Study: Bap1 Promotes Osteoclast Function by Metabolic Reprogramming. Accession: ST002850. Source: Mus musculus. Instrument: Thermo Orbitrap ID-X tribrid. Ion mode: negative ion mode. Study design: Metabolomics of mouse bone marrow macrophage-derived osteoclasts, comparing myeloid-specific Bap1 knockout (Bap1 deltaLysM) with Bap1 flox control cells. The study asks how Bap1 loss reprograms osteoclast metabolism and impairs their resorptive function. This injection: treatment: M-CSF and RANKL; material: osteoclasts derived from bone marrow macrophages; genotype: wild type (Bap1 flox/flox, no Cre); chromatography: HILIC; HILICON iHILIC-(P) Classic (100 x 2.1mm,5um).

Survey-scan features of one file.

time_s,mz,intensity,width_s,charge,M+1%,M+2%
11,91.022,1.4e5,11,1,5,3
13,94.981,7.0e5,6,-,-,-
13,194.906,6.6e4,6,-,-,-
15,255.233,2.1e5,9,-,-,-
15,91.022,1.3e5,10,1,5,4
15,116.928,1.0e5,17,-,-,-
15,166.054,9.1e4,9,-,-,-
15,114.936,8.7e4,36,1,2,39
21,112.985,7.3e4,10,-,-,-
22,94.981,7.2e5,10,-,-,-
32,166.054,9.7e4,25,-,-,-
32,155.002,6.3e4,19,-,-,-
34,255.233,2.3e5,21,-,-,-
36,194.906,1.3e5,27,-,-,-
38,94.981,7.3e5,29,-,-,-
38,116.928,1.2e5,28,-,-,-
38,91.022,1.0e5,17,-,-,-
38,112.985,7.4e4,10,1,2,-
43,255.233,2.2e5,8,-,-,-
47,273.127,3.1e5,9,2,21,-
49,473.283,7.2e5,7,1,26,-
49,94.981,7.1e5,14,-,-,-
49,820.514,1.2e5,7,-,-,-
51,325.184,4.6e6,7,1,18,3
51,311.169,4.4e6,7,1,15,4
51,298.943,3.6e6,7,1,4,4
51,339.199,2.1e6,7,1,17,4
51,297.153,1.4e6,7,1,13,6
51,265.148,1.1e6,7,1,12,-
51,248.080,8.7e5,8,2,22,-
51,321.174,4.4e5,7,1,20,13
51,819.519,3.1e5,7,1,53,-
51,356.262,1.5e5,7,-,-,-
51,307.158,1.3e5,7,-,-,-
51,747.516,1.2e5,10,1,60,-
51,279.164,1.1e5,7,-,-,-
51,465.304,1.1e5,7,-,-,-
51,435.957,1.1e5,8,-,-,-
51,841.504,1.0e5,8,1,50,-
51,309.174,1.0e5,7,-,-,-
51,255.088,8.8e4,7,-,-,-
51,274.049,7.4e4,8,-,-,-
51,817.505,7.4e4,7,-,-,-
51,795.520,7.4e4,8,-,-,-
51,363.221,7.0e4,7,-,-,-
51,307.195,6.1e4,8,-,-,-
52,255.233,4.1e7,5,1,17,1
52,283.264,3.9e7,7,1,18,2
52,227.201,1.6e6,7,1,16,-
52,303.233,1.3e6,7,1,17,-
52,885.550,1.0e6,7,1,48,7
52,293.176,9.3e5,10,1,14,-
52,327.233,8.0e5,7,-,-,-
52,329.248,8.0e5,8,1,19,-
52,836.540,7.2e5,7,1,52,-
52,834.530,6.1e5,7,1,50,-
52,883.535,5.3e5,7,1,43,-
52,199.170,3.8e5,8,-,-,-
52,212.979,3.3e5,7,-,-,-
52,328.231,3.2e5,7,1,18,-
52,311.295,3.0e5,12,1,23,-
52,326.270,2.7e5,5,-,-,-
52,298.238,2.5e5,7,-,-,-
52,865.504,2.5e5,10,-,-,-
52,305.248,2.3e5,5,-,-,-
52,867.520,2.1e5,10,1,49,35
52,365.342,2.1e5,7,-,-,-
52,354.247,1.9e5,7,-,-,-
52,331.264,1.9e5,7,-,-,-
52,301.217,1.9e5,12,-,-,-
52,821.535,1.9e5,8,-,-,-
52,299.259,1.7e5,8,1,20,-
52,339.326,1.6e5,7,-,-,-
52,239.129,1.6e5,7,-,-,-
52,811.532,1.6e5,7,1,57,-
52,271.228,1.6e5,8,-,-,-
52,305.179,1.5e5,7,-,-,-
52,555.271,1.4e5,7,-,-,-
52,857.520,1.4e5,8,1,28,-
52,241.072,1.4e5,7,2,43,-
52,390.240,1.3e5,7,-,-,-
52,173.495,1.3e5,13,-,-,-
52,168.989,1.2e5,7,-,-,-
52,911.567,1.1e5,7,-,-,-
52,236.106,1.1e5,7,-,-,-
52,157.122,1.1e5,7,-,-,-
52,90.010,9.8e4,8,-,-,-
52,249.078,9.8e4,8,-,-,-
52,301.238,9.7e4,5,-,-,-
52,221.155,9.5e4,12,-,-,-
52,367.358,9.4e4,7,-,-,-
52,233.155,9.2e4,5,-,-,-
52,195.139,8.2e4,8,-,-,-
52,269.140,7.9e4,10,-,-,-
52,70.817,7.8e4,7,-,-,-
52,335.189,7.8e4,8,-,-,-
52,788.543,7.7e4,8,-,-,-
52,839.559,7.7e4,8,-,-,-
52,309.280,7.7e4,7,-,-,-
52,417.768,7.2e4,8,-,-,-
52,808.510,6.5e4,8,-,-,-
52,325.311,6.3e4,7,-,-,-
54,281.249,2.3e6,7,1,18,11
54,241.217,1.1e6,7,1,14,-
54,269.249,7.7e5,7,1,19,-
54,253.218,7.0e5,7,1,17,29
54,94.981,5.4e5,10,-,-,-
54,257.176,3.6e5,7,-,-,-
54,356.255,3.5e5,8,-,-,-
54,279.233,3.3e5,7,1,16,-
54,213.186,2.7e5,8,-,-,-
54,255.225,2.6e5,7,-,-,-
54,297.243,2.4e5,8,1,20,-
54,267.233,2.0e5,8,1,27,-
54,269.212,1.6e5,8,-,-,-
54,255.241,1.5e5,8,-,-,-
54,283.273,1.4e5,8,-,-,-
54,225.186,1.0e5,8,-,-,-
54,162.982,1.0e5,10,-,-,-
54,810.531,9.1e4,8,-,-,-
54,239.202,8.2e4,7,-,-,-
56,171.139,1.3e6,7,1,10,-
56,158.127,4.7e5,7,-,-,-
56,185.155,3.4e5,7,-,-,-
56,342.239,3.4e5,7,1,17,-
56,249.113,2.8e5,7,1,11,-
56,360.196,1.7e5,7,-,-,-
56,376.224,1.3e5,7,-,-,-
56,200.174,1.2e5,7,-,-,-
56,329.190,1.2e5,8,-,-,-
56,93.009,1.1e5,10,-,-,-
56,374.211,8.6e4,7,-,-,-
56,394.180,8.1e4,7,-,-,-
56,155.108,8.0e4,7,-,-,-
56,197.155,6.2e4,8,-,-,-
57,143.108,6.3e5,8,-,-,-
57,277.156,4.8e5,7,-,-,-
57,303.138,4.5e5,7,-,-,-
57,112.985,2.2e5,15,-,-,-
57,787.431,1.7e5,7,-,-,-
57,337.123,1.5e5,7,-,-,-
57,619.287,1.4e5,8,-,-,-
57,599.320,1.2e5,7,-,-,-
57,524.299,9.8e4,7,-,-,-
57,413.277,9.2e4,10,-,-,-
57,372.214,8.8e4,7,-,-,-
57,346.180,8.6e4,8,-,-,-
57,354.203,7.9e4,5,-,-,-
57,307.112,7.7e4,5,-,-,-
57,126.020,7.6e4,5,-,-,-
57,241.145,7.5e4,10,-,-,-
57,270.207,6.7e4,7,-,-,-
57,378.203,6.5e4,10,-,-,-
59,243.172,1.5e6,8,1,11,-
59,321.095,1.4e6,7,1,9,7
59,344.219,2.7e5,8,1,21,-
59,301.121,2.4e5,7,-,-,-
59,129.092,2.0e5,8,-,-,-
59,279.081,1.8e5,5,-,-,-
59,171.103,1.7e5,13,-,-,-
59,295.112,1.1e5,8,-,-,-
59,169.098,9.6e4,7,-,-,-
59,447.228,8.1e4,8,-,-,-
60,229.156,2.2e6,5,1,11,-
60,242.176,2.0e6,7,1,13,8
60,314.208,6.7e5,10,1,13,-
60,261.128,5.2e5,7,1,12,-
60,129.056,4.7e5,7,-,-,-
60,263.140,3.5e5,7,1,17,-
60,364.188,3.0e5,10,1,20,-
60,245.097,2.1e5,7,-,-,-
60,348.192,1.9e5,10,1,19,-
60,748.524,1.2e5,7,1,53,-
60,114.936,1.1e5,12,-,-,-
60,385.245,1.1e5,10,-,-,-
60,163.076,8.7e4,8,-,-,-
60,392.219,8.5e4,10,1,26,-
60,130.931,7.5e4,20,-,-,-
60,362.175,7.3e4,8,-,-,-
60,104.025,7.1e4,7,-,-,-
60,320.161,6.9e4,7,-,-,-
60,187.097,6.5e4,15,-,-,-
62,417.214,1.5e6,8,1,16,2
62,330.203,1.1e6,8,1,14,-
62,286.177,1.0e6,8,1,14,-
62,115.076,4.3e5,7,-,-,-
62,171.012,3.1e5,7,-,-,-
62,340.224,2.6e5,10,1,20,-
62,332.165,2.3e5,10,1,10,-
62,243.135,2.0e5,8,-,-,-
62,228.161,1.6e5,7,-,-,-
62,722.514,1.5e5,7,-,-,-
62,748.530,1.3e5,7,1,50,-
62,405.214,1.2e5,10,1,25,-
62,388.155,1.0e5,8,-,-,-
62,397.245,1.0e5,13,1,23,-
62,155.002,9.1e4,52,-,-,-
62,358.180,8.9e4,7,-,-,-
62,165.056,7.6e4,7,-,-,-
62,399.261,7.2e4,12,-,-,-
62,538.326,6.9e4,7,-,-,-
62,314.172,6.6e4,8,-,-,-
62,415.220,6.2e4,8,-,-,-
64,255.233,3.6e6,7,-,-,-
64,300.193,3.1e6,8,1,15,-
64,371.230,1.1e6,10,1,16,-
64,353.049,7.8e5,7,1,20,-
64,114.936,5.8e5,5,-,-,-
64,247.112,5.1e5,8,-,-,-
64,401.240,4.5e5,8,1,17,-
64,130.931,3.9e5,5,-,-,-
64,116.934,2.8e5,7,-,-,-
64,348.159,2.3e5,8,1,13,-
64,334.177,1.8e5,13,1,20,-
64,132.929,1.7e5,7,-,-,-
64,427.256,1.3e5,8,-,-,-
64,157.087,1.2e5,8,-,-,-
64,233.155,1.1e5,10,-,-,-
64,525.304,9.6e4,8,-,-,-
64,189.034,8.9e4,7,-,-,-
64,431.251,8.9e4,7,-,-,-
64,326.208,8.2e4,8,-,-,-
64,435.225,8.1e4,8,-,-,-
64,285.222,7.7e4,8,-,-,-
64,76.970,7.7e4,47,-,-,-
64,443.247,7.7e4,5,-,-,-
64,380.230,7.6e4,7,-,-,-
64,115.040,7.6e4,7,-,-,-
64,411.261,7.6e4,13,-,-,-
64,135.045,7.0e4,8,-,-,-
64,233.097,6.5e4,8,-,-,-
65,316.188,9.8e5,10,1,14,-
65,387.225,5.5e5,12,1,14,-
65,374.245,5.1e5,7,1,22,-
65,235.109,3.5e5,7,1,14,-
65,389.291,3.4e5,7,1,21,-
65,473.218,2.5e5,5,1,24,-
65,413.197,2.4e5,5,1,27,11
65,215.140,2.3e5,7,1,9,-
65,205.160,2.2e5,7,-,-,-
65,301.166,2.0e5,7,-,-,-
65,279.124,1.8e5,7,-,-,-
65,391.198,1.7e5,8,1,17,-
65,417.322,1.7e5,7,-,-,-
65,261.092,1.5e5,7,-,-,-
65,360.701,1.4e5,10,2,52,-
65,454.267,1.4e5,10,1,21,-
65,214.145,1.4e5,7,-,-,-
65,442.267,1.3e5,10,1,20,-
65,440.208,1.3e5,7,-,-,-
65,327.135,1.3e5,7,-,-,-
65,456.203,1.1e5,5,-,-,-
65,160.044,1.0e5,7,-,-,-
65,472.278,9.9e4,8,-,-,-
65,300.157,8.8e4,13,-,-,-
65,200.014,8.8e4,7,-,-,-
65,554.288,8.3e4,7,-,-,-
65,868.568,8.0e4,13,-,-,-
65,343.170,7.0e4,7,-,-,-
65,123.902,6.9e4,8,-,-,-
65,673.404,6.8e4,8,-,-,-
65,394.198,6.5e4,10,-,-,-
65,520.290,6.3e4,5,-,-,-
67,357.214,6.7e5,13,1,14,-
67,293.151,3.0e5,8,1,15,-
67,468.283,2.8e5,8,1,21,-
67,265.120,2.6e5,8,1,15,-
67,528.274,2.4e5,8,1,29,-
67,192.067,2.2e5,8,-,-,-
67,158.082,2.1e5,8,-,-,-
67,470.262,1.8e5,10,1,23,-
67,241.120,1.4e5,8,-,-,-
67,261.134,1.1e5,7,-,-,-
67,417.235,1.1e5,8,-,-,-
67,226.181,9.8e4,7,-,-,-
67,91.030,7.0e4,15,-,-,-
67,484.278,6.3e4,12,-,-,-
69,318.149,2.6e5,10,1,12,-
69,350.172,1.6e5,12,1,21,-
69,366.214,1.5e5,8,-,-,-
69,259.130,1.4e5,8,-,-,-
69,353.117,1.4e5,7,-,-,-
69,330.167,1.1e5,8,-,-,-
69,389.185,9.5e4,15,1,18,-
69,413.240,7.1e4,8,-,-,-
69,383.230,7.0e4,15,-,-,-
69,99.020,6.3e4,8,-,-,-
69,820.568,6.3e4,10,-,-,-
70,201.124,1.8e6,10,1,9,-
70,231.135,1.4e6,10,1,10,1
70,121.029,9.5e5,8,1,6,-
70,272.162,4.6e5,12,1,13,-
70,343.198,3.3e5,12,1,15,-
70,153.067,2.7e5,7,-,-,-
70,458.262,1.4e5,13,1,27,-
70,375.171,1.4e5,12,-,-,-
70,221.093,1.4e5,8,-,-,-
70,173.025,1.2e5,7,-,-,-
70,233.046,7.7e4,7,-,-,-
70,334.144,6.2e4,12,-,-,-
72,298.177,2.6e5,10,1,14,-
72,526.294,1.7e5,7,1,33,-
72,524.279,1.6e5,7,1,24,-
72,178.051,1.5e5,10,-,-,-
72,175.018,1.5e5,7,-,-,-
72,373.209,1.4e5,13,1,22,-
72,444.246,1.3e5,12,1,19,-
72,428.251,1.2e5,15,1,23,-
72,209.046,1.0e5,7,-,-,-
72,369.214,7.3e4,22,-,-,-
72,440.252,7.0e4,12,-,-,-
72,399.225,6.7e4,12,-,-,-
72,528.310,6.4e4,8,-,-,-
74,221.093,1.2e6,7,1,10,-
74,500.279,7.0e5,8,1,27,-
74,403.220,3.4e5,8,1,18,-
74,302.172,3.0e5,12,1,14,-
74,176.039,1.5e5,10,-,-,-
74,480.310,1.5e5,7,1,29,-
74,436.284,1.5e5,8,1,14,-
74,414.236,1.2e5,15,1,18,-
74,478.294,1.1e5,8,-,-,-
74,328.188,1.0e5,10,1,22,-
74,147.066,9.0e4,8,-,-,-
74,145.051,7.3e4,8,-,-,-
75,251.104,3.9e5,8,1,12,-
75,129.019,3.6e5,8,1,5,-
75,385.209,9.9e4,22,1,15,-
75,87.045,9.1e4,8,-,-,-
75,421.209,8.4e4,23,1,20,-
75,452.279,7.5e4,8,-,-,-
75,83.025,7.3e4,22,-,-,-
75,304.134,6.7e4,18,-,-,-
77,94.981,7.9e5,30,-,-,-
77,279.135,2.5e5,8,1,12,-
77,380.183,1.1e5,12,1,16,-
77,203.050,8.0e4,7,-,-,-
77,357.061,7.7e4,7,1,24,-
77,456.246,7.5e4,12,-,-,-
77,508.290,7.4e4,10,-,-,-
77,178.027,6.9e4,8,-,-,-
77,85.029,6.6e4,12,-,-,-
79,187.109,2.0e6,7,1,11,1
79,584.356,3.8e5,7,1,28,-
79,582.341,1.3e5,8,1,27,-
79,115.004,8.7e4,8,-,-,-
79,381.214,7.1e4,10,-,-,-
80,288.157,9.0e5,13,1,10,-
80,284.162,4.7e5,10,1,12,-
80,292.130,2.9e5,8,1,13,-
80,144.012,1.4e5,8,-,-,-
82,217.119,2.4e6,8,1,8,1
82,556.325,6.3e5,8,1,23,5
82,278.115,5.0e5,12,1,11,-
82,173.093,3.7e5,15,1,7,-
82,115.040,2.4e5,5,-,-,-
82,335.065,2.1e5,7,1,10,-
82,110.976,2.1e5,8,-,-,-
82,318.113,2.1e5,7,-,-,-
82,227.140,1.8e5,13,1,14,-
82,318.167,1.8e5,10,1,14,-
82,738.416,1.2e5,8,1,30,-
82,314.172,1.1e5,15,1,14,-
82,143.119,1.1e5,8,-,-,-
82,371.193,7.3e4,17,-,-,-
82,301.131,7.2e4,7,-,-,-
82,272.126,6.5e4,8,-,-,-
84,201.088,3.6e5,8,-,-,-
84,136.007,3.2e5,7,-,-,-
84,91.022,1.5e5,49,1,13,-
84,87.009,1.4e5,7,-,-,-
84,233.060,1.0e5,8,-,-,-
84,72.993,7.7e4,7,-,-,-
84,164.022,6.6e4,8,-,-,-
84,165.014,6.5e4,7,-,-,-
84,407.193,6.4e4,13,1,20,-
85,389.204,8.3e4,10,-,-,-
85,515.284,7.6e4,10,1,19,-
87,132.012,1.8e6,8,-,-,-
87,258.146,1.8e6,8,1,11,-
87,329.183,5.4e5,10,1,12,-
87,359.193,2.0e5,12,1,16,-
87,160.007,1.8e5,7,-,-,-
87,355.198,1.7e5,8,1,13,-
87,575.283,1.6e5,8,1,31,-
87,219.081,1.4e5,10,1,12,-
87,430.231,1.2e5,15,1,18,-
87,372.214,1.1e5,12,1,23,-
87,205.065,9.3e4,7,-,-,-
87,406.198,6.1e4,13,-,-,-
89,218.103,8.0e5,5,-,-,-
89,244.130,5.1e5,7,1,9,-
89,274.141,3.5e5,8,1,13,-
89,236.127,2.6e5,7,-,-,-
89,267.146,2.3e5,7,1,15,-
89,405.178,1.9e5,5,-,-,-
89,345.178,1.8e5,7,1,19,-
89,304.097,1.8e5,7,-,-,-
89,473.262,1.7e5,7,-,-,-
89,315.167,1.6e5,7,1,13,-
